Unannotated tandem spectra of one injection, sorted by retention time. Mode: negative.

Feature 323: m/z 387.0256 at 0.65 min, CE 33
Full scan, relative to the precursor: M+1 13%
"m/z","rel_int"
"59.014","769"
"141.017","999"
"190.017","25"
"202.079","679"
"203.086","273"
"223.020","258"
"305.023","230"

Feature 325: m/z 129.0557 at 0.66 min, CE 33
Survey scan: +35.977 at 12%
"m/z","rel_int"
"85.029","157"
"129.056","999"

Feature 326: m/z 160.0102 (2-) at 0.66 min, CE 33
"m/z","rel_int"
"61.988","157"
"116.928","117"
"117.929","181"
"133.026","265"
"160.010","999"
"190.016","234"
"202.079","391"
"203.086","146"
"266.022","521"
"267.025","52"

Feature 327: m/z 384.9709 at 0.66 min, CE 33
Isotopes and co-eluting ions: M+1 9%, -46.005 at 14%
"m/z","rel_int"
"59.958","64"
"61.988","99"
"168.990","999"
"202.079","888"
"203.087","453"
"323.877","78"
"346.713","70"
"368.278","67"

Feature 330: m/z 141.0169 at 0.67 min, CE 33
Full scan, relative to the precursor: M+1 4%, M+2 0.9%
"m/z","rel_int"
"59.014","999"
"141.017","101"

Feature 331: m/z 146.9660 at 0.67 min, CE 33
"m/z","rel_int"
"61.988","999"
"146.966","111"

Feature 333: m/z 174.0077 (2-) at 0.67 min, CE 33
"m/z","rel_int"
"102.010","45"
"155.947","47"
"160.010","999"
"160.512","122"
"174.008","770"
"190.016","263"
"202.079","179"
"203.085","85"
"266.022","639"
"267.024","61"

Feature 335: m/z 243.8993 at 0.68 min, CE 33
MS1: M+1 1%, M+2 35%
"m/z","rel_int"
"61.988","999"
"197.907","247"
"202.079","70"
"203.086","30"
"243.899","763"

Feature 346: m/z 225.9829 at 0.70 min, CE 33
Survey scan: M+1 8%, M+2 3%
"m/z","rel_int"
"59.014","55"
"61.988","321"
"93.976","94"
"126.010","194"
"138.010","734"
"169.982","999"
"197.977","171"
"202.079","379"
"203.087","172"
"225.983","912"

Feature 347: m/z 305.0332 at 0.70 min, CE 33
"m/z","rel_int"
"59.014","867"
"141.017","999"
"190.016","96"
"202.079","551"
"203.086","286"
"223.019","100"
"226.017","21"
"305.033","481"

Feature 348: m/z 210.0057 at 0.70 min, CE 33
"m/z","rel_int"
"61.988","999"
"84.991","65"
"164.013","94"
"180.008","57"
"202.079","334"
"203.087","175"
"210.006","279"

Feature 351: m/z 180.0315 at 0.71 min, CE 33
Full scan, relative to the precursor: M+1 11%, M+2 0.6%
"m/z","rel_int"
"114.010","9"
"126.010","73"
"153.021","6"
"180.031","999"

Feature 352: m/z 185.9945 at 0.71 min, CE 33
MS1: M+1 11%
"m/z","rel_int"
"65.998","999"
"142.005","270"
"185.994","693"

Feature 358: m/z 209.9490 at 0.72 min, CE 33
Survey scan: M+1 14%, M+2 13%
"m/z","rel_int"
"61.988","999"
"84.991","63"
"202.079","312"
"203.086","143"
"209.949","884"

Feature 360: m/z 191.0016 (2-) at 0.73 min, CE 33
"m/z","rel_int"
"89.015","284"
"144.866","112"
"155.501","146"
"165.021","126"
"191.002","999"
"196.993","153"
"202.079","380"
"203.086","164"
"221.988","181"
"340.004","251"

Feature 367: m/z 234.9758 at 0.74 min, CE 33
"m/z","rel_int"
"59.014","999"
"87.983","30"
"131.973","47"
"175.962","65"
"190.986","36"
"202.079","307"
"203.087","164"
"216.911","23"
"234.976","323"

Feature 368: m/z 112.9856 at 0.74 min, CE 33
"m/z","rel_int"
"68.996","999"
"112.986","308"

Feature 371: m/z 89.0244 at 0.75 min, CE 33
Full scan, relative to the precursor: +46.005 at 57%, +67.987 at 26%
"m/z","rel_int"
"51.386","77"
"89.024","999"

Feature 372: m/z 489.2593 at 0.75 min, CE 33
"m/z","rel_int"
"202.079","262"
"203.086","131"
"205.160","42"
"267.079","55"
"267.116","51"
"268.086","46"
"283.110","999"
"325.185","29"

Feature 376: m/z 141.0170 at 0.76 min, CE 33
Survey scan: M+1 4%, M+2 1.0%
"m/z","rel_int"
"59.014","999"
"141.017","87"

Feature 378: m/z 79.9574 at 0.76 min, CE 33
"m/z","rel_int"
"79.957","999"
"80.002","567"

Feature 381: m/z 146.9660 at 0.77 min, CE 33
"m/z","rel_int"
"61.988","999"
"146.966","123"

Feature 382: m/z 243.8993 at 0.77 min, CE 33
"m/z","rel_int"
"61.988","999"
"151.914","22"
"197.907","261"
"202.079","134"
"203.086","66"
"243.899","755"

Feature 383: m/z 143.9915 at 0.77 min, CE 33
"m/z","rel_int"
"61.988","999"
"143.992","24"

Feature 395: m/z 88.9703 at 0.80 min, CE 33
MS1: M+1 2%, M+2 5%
"m/z","rel_int"
"60.975","150"
"72.929","10"
"88.970","999"

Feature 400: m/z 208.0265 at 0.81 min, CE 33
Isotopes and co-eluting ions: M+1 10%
"m/z","rel_int"
"126.010","28"
"153.021","10"
"165.021","415"
"179.024","20"
"180.032","9"
"202.079","183"
"203.086","88"
"208.026","999"

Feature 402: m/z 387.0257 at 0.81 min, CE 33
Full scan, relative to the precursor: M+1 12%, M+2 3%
"m/z","rel_int"
"59.014","735"
"141.017","999"
"202.054","25"
"202.079","637"
"203.087","337"
"223.020","191"
"305.023","199"

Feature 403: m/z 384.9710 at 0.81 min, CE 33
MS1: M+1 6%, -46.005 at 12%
"m/z","rel_int"
"61.989","30"
"120.856","25"
"168.989","418"
"186.003","26"
"201.072","54"
"202.058","21"
"202.079","999"
"203.087","476"
"313.220","28"
"329.340","30"

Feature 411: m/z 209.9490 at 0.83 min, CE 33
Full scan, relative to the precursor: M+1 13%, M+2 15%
"m/z","rel_int"
"61.988","999"
"84.991","72"
"202.079","258"
"203.087","134"
"209.949","897"

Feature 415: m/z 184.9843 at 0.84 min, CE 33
"m/z","rel_int"
"118.993","589"
"132.850","115"
"161.882","120"
"184.985","999"

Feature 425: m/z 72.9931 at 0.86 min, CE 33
"m/z","rel_int"
"55.382","60"
"72.993","999"

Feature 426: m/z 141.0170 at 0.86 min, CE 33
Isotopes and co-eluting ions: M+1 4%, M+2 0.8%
"m/z","rel_int"
"59.014","999"
"141.017","88"

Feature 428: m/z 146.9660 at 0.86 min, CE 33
"m/z","rel_int"
"61.988","999"
"119.024","20"
"146.966","117"

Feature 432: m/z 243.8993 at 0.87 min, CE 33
"m/z","rel_int"
"61.988","999"
"151.914","22"
"197.906","266"
"202.079","135"
"203.087","64"
"243.899","717"

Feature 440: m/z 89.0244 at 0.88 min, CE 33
"m/z","rel_int"
"89.024","999"

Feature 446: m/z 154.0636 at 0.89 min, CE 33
"m/z","rel_int"
"109.030","202"
"110.033","999"
"154.064","604"

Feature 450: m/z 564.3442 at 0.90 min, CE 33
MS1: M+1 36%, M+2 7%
"m/z","rel_int"
"61.988","43"
"96.960","7"
"202.079","76"
"203.087","36"
"564.344","999"

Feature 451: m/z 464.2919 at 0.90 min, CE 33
"m/z","rel_int"
"59.014","27"
"61.988","16"
"96.960","493"
"97.959","12"
"202.079","162"
"203.087","69"
"406.235","24"
"464.292","999"

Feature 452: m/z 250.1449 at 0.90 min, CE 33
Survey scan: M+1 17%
"m/z","rel_int"
"61.988","17"
"120.869","5"
"165.818","5"
"202.079","170"
"202.103","9"
"203.086","83"
"206.162","17"
"234.111","8"
"235.121","15"
"250.145","999"

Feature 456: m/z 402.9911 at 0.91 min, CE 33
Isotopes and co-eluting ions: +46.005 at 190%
"m/z","rel_int"
"59.014","237"
"141.017","223"
"202.079","999"
"203.087","541"
"305.022","81"
"319.122","329"
"321.045","120"
"343.027","57"
"373.168","122"
"387.185","139"

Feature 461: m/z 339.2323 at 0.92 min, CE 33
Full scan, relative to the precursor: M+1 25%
"m/z","rel_int"
"163.113","999"
"164.116","915"
"202.079","99"
"203.087","52"

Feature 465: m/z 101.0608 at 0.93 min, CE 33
"m/z","rel_int"
"59.014","46"
"101.061","999"

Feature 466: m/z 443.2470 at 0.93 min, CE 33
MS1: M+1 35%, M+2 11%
"m/z","rel_int"
"159.085","29"
"202.079","120"
"203.087","49"
"358.139","23"
"359.153","204"
"360.154","999"
"428.217","644"

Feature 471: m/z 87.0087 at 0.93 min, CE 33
"m/z","rel_int"
"51.051","216"
"87.009","999"

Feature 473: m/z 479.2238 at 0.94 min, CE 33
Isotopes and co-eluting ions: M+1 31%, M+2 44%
"m/z","rel_int"
"96.960","684"
"201.071","32"
"202.079","999"
"203.087","439"
"303.809","32"
"359.155","61"
"397.225","391"
"427.220","47"
"443.252","127"
"479.224","130"

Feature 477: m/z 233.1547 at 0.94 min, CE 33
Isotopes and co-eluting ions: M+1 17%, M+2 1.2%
"m/z","rel_int"
"202.079","77"
"203.087","36"
"233.155","999"

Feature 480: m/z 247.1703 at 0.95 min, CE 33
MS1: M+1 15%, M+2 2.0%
"m/z","rel_int"
"61.988","11"
"202.079","102"
"203.086","45"
"247.170","999"

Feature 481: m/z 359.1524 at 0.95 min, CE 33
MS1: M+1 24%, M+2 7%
"m/z","rel_int"
"176.929","33"
"194.939","18"
"202.079","81"
"203.087","37"
"217.073","12"
"258.932","9"
"276.943","19"
"277.075","22"
"357.135","16"
"359.153","999"

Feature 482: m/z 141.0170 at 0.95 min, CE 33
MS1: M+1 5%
"m/z","rel_int"
"59.014","999"
"141.017","85"

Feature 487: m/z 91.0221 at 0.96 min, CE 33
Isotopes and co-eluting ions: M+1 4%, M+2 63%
"m/z","rel_int"
"50.004","402"
"74.991","999"
"75.950","112"
"91.022","983"

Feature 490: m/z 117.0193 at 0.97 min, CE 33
"m/z","rel_int"
"99.926","999"
"117.021","38"

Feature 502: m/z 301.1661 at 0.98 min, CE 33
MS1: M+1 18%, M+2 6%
"m/z","rel_int"
"136.991","34"
"161.064","49"
"163.062","35"
"202.079","497"
"203.086","235"
"205.055","31"
"218.073","142"
"219.069","999"
"219.103","28"
"287.133","519"

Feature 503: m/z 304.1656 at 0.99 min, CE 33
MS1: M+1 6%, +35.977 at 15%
"m/z","rel_int"
"136.991","14"
"202.079","125"
"203.086","64"
"206.056","7"
"218.075","8"
"219.070","100"
"220.072","181"
"287.134","8"
"288.135","141"
"304.167","999"

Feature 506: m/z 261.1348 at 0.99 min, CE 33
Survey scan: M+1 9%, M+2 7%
"m/z","rel_int"
"126.905","27"
"149.009","35"
"161.064","21"
"177.041","277"
"177.061","13"
"202.079","202"
"203.087","79"
"231.088","185"
"245.104","100"
"261.135","999"

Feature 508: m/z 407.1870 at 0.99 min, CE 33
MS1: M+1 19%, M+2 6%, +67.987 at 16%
"m/z","rel_int"
"183.012","231"
"197.027","31"
"202.079","98"
"203.087","50"
"325.184","999"
"407.186","192"

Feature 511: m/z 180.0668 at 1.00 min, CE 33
"m/z","rel_int"
"92.027","234"
"150.069","166"
"180.069","999"

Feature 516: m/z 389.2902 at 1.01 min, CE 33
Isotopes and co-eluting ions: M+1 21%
"m/z","rel_int"
"59.014","999"
"61.988","28"
"202.079","581"
"203.087","272"
"235.134","45"
"289.053","77"

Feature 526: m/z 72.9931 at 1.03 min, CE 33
"m/z","rel_int"
"72.993","179"
"73.030","999"

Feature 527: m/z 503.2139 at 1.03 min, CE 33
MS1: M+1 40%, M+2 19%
"m/z","rel_int"
"55.913","45"
"61.988","15"
"146.966","17"
"202.079","158"
"203.086","81"
"219.051","37"
"339.199","15"
"419.119","42"
"487.182","36"
"503.214","999"

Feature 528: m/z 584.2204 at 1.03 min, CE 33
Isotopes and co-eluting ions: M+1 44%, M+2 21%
"m/z","rel_int"
"61.988","999"
"202.079","247"
"203.087","117"
"584.222","23"

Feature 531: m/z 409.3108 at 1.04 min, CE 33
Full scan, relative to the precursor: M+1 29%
"m/z","rel_int"
"183.013","7"
"202.079","82"
"203.086","36"
"311.169","41"
"327.180","8"
"335.238","10"
"351.231","6"
"353.247","15"
"393.278","20"
"409.311","999"

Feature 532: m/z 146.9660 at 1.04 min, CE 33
"m/z","rel_int"
"61.988","999"
"146.966","116"

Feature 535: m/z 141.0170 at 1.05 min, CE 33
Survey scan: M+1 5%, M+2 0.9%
"m/z","rel_int"
"59.014","999"
"141.017","97"

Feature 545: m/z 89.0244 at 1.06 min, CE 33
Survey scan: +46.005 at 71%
"m/z","rel_int"
"52.961","74"
"89.024","999"

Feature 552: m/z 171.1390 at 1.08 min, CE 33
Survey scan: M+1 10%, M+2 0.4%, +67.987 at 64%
"m/z","rel_int"
"170.833","20"
"171.102","13"
"171.139","999"
"171.200","6"

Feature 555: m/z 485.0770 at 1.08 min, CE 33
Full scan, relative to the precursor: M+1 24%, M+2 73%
"m/z","rel_int"
"59.014","855"
"61.988","100"
"96.961","57"
"141.017","91"
"195.139","132"
"202.079","999"
"203.087","602"
"239.130","82"
"321.132","164"
"485.077","105"

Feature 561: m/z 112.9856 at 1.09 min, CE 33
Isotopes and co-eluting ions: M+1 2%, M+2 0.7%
"m/z","rel_int"
"68.996","999"
"112.986","288"

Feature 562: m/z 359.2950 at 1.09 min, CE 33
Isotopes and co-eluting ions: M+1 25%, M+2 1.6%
"m/z","rel_int"
"59.014","7"
"176.929","6"
"194.940","6"
"202.079","111"
"203.086","49"
"276.941","5"
"315.232","14"
"315.305","8"
"359.295","999"

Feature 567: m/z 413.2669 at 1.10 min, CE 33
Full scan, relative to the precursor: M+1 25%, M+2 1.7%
"m/z","rel_int"
"59.014","196"
"202.079","141"
"203.087","72"
"287.275","29"
"331.264","799"
"413.267","999"

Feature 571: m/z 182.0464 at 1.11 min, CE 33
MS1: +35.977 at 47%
"m/z","rel_int"
"134.038","47"
"164.035","295"
"182.047","999"

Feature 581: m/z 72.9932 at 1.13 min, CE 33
"m/z","rel_int"
"54.618","71"
"72.993","999"

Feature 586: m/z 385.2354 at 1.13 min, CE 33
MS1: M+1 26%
"m/z","rel_int"
"59.014","165"
"61.988","17"
"168.990","25"
"202.079","145"
"203.087","67"
"205.197","16"
"259.244","53"
"303.187","15"
"303.233","621"
"385.237","999"

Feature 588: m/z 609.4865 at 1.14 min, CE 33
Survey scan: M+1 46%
"m/z","rel_int"
"59.014","17"
"202.079","147"
"203.086","59"
"259.243","40"
"281.249","29"
"283.264","256"
"303.233","355"
"303.278","13"
"305.250","41"
"609.486","999"

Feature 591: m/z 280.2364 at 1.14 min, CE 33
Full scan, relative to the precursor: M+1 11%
"m/z","rel_int"
"202.079","65"
"203.086","32"
"280.236","999"

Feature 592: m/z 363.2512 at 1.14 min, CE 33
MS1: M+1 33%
"m/z","rel_int"
"59.014","215"
"61.988","24"
"202.079","158"
"203.086","72"
"281.248","977"
"363.250","999"

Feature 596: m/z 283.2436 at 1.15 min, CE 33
"m/z","rel_int"
"202.079","999"
"203.087","523"

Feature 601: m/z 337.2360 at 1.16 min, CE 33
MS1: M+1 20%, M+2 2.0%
"m/z","rel_int"
"59.014","259"
"202.079","50"
"203.086","26"
"255.233","999"
"337.236","864"

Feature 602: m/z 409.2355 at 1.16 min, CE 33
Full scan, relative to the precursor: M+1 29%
"m/z","rel_int"
"59.014","164"
"202.079","158"
"203.086","78"
"229.196","18"
"283.243","100"
"327.233","253"
"351.231","12"
"353.248","18"
"393.280","22"
"409.236","999"

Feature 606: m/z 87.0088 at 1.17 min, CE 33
"m/z","rel_int"
"57.545","186"
"79.544","181"
"84.862","187"
"87.009","999"

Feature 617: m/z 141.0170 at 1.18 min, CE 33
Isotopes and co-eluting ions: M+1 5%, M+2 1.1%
"m/z","rel_int"
"59.014","999"
"141.017","92"

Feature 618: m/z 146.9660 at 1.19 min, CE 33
"m/z","rel_int"
"61.988","999"
"119.024","20"
"146.966","107"

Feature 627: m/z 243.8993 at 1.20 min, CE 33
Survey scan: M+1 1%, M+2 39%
"m/z","rel_int"
"61.988","999"
"119.924","23"
"151.914","20"
"197.906","239"
"202.079","143"
"203.087","67"
"243.899","748"

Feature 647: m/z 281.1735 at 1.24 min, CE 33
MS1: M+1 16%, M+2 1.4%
"m/z","rel_int"
"59.014","256"
"199.170","999"
"202.079","140"
"203.086","61"
"281.174","761"

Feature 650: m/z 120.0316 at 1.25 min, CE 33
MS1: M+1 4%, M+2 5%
"m/z","rel_int"
"61.988","428"
"66.010","34"
"76.970","10"
"77.969","11"
"79.957","47"
"93.021","232"
"120.031","999"

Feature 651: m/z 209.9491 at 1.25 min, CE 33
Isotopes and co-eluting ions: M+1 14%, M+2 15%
"m/z","rel_int"
"61.988","998"
"84.990","54"
"202.079","250"
"203.087","103"
"209.949","999"

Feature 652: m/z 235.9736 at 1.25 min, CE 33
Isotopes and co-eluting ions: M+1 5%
"m/z","rel_int"
"59.014","999"
"60.017","22"
"132.971","24"
"176.961","27"
"191.984","100"
"202.079","180"
"203.086","75"
"235.974","298"

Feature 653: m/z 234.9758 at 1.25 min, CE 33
"m/z","rel_int"
"59.014","999"
"87.983","22"
"131.973","52"
"175.962","60"
"190.985","45"
"202.079","221"
"203.086","116"
"234.976","316"

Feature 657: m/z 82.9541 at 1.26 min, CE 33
"m/z","rel_int"
"66.959","6"
"82.954","999"

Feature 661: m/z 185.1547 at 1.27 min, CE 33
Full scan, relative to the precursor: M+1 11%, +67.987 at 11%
"m/z","rel_int"
"184.929","7"
"184.984","7"
"185.155","999"

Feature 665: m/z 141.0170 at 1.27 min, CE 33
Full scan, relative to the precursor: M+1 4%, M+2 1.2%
"m/z","rel_int"
"59.014","999"
"141.017","95"

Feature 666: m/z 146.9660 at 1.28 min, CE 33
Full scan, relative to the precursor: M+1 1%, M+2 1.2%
"m/z","rel_int"
"61.988","999"
"146.966","125"

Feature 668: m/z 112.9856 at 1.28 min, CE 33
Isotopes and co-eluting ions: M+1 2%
"m/z","rel_int"
"68.996","999"
"112.986","280"

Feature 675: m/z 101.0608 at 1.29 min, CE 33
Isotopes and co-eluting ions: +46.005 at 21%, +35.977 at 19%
"m/z","rel_int"
"74.004","86"
"101.061","999"

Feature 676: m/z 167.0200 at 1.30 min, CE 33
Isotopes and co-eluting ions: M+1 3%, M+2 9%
"m/z","rel_int"
"68.996","153"
"74.991","175"
"93.001","76"
"96.045","30"
"149.010","999"
"150.989","234"
"152.969","57"
"167.020","519"

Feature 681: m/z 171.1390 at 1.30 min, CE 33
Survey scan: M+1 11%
"m/z","rel_int"
"170.834","30"
"171.056","11"
"171.101","14"
"171.139","999"
"171.177","5"
"171.198","7"

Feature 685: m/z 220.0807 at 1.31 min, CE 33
"m/z","rel_int"
"59.014","74"
"61.988","999"
"116.953","80"
"127.889","109"
"160.943","59"
"163.060","51"
"173.882","208"
"202.079","643"
"203.087","272"
"220.081","358"

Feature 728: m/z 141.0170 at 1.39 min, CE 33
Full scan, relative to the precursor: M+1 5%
"m/z","rel_int"
"59.014","999"
"141.017","90"

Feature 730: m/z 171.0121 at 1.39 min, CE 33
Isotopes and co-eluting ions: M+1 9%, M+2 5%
"m/z","rel_int"
"59.014","153"
"73.013","60"
"78.034","56"
"107.051","95"
"154.947","999"

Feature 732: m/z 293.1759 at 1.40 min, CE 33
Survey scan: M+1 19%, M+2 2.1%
"m/z","rel_int"
"71.014","81"
"177.092","27"
"192.116","59"
"202.079","223"
"203.086","123"
"205.124","33"
"220.147","440"
"221.155","999"
"236.105","891"
"293.176","539"

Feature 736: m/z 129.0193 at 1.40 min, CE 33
"m/z","rel_int"
"57.035","999"
"85.030","532"
"129.020","804"

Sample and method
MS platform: Thermo Orbitrap Exploris 120
Study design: Tests whether loss of TIGAR in intestinal epithelium changes glycolysis and pentose phosphate pathway metabolites in mouse colon. Colon tissue from floxed control and epithelium-specific TIGAR knockout mice was compared with and without DSS-induced colitis, 3 mice per group.
Run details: run type: pooled QC; chromatography: HILIC; ACQUITY UPLC BEH Amide (150 x 2.1 mm, 1.7 μm); material: Colon
Dataset: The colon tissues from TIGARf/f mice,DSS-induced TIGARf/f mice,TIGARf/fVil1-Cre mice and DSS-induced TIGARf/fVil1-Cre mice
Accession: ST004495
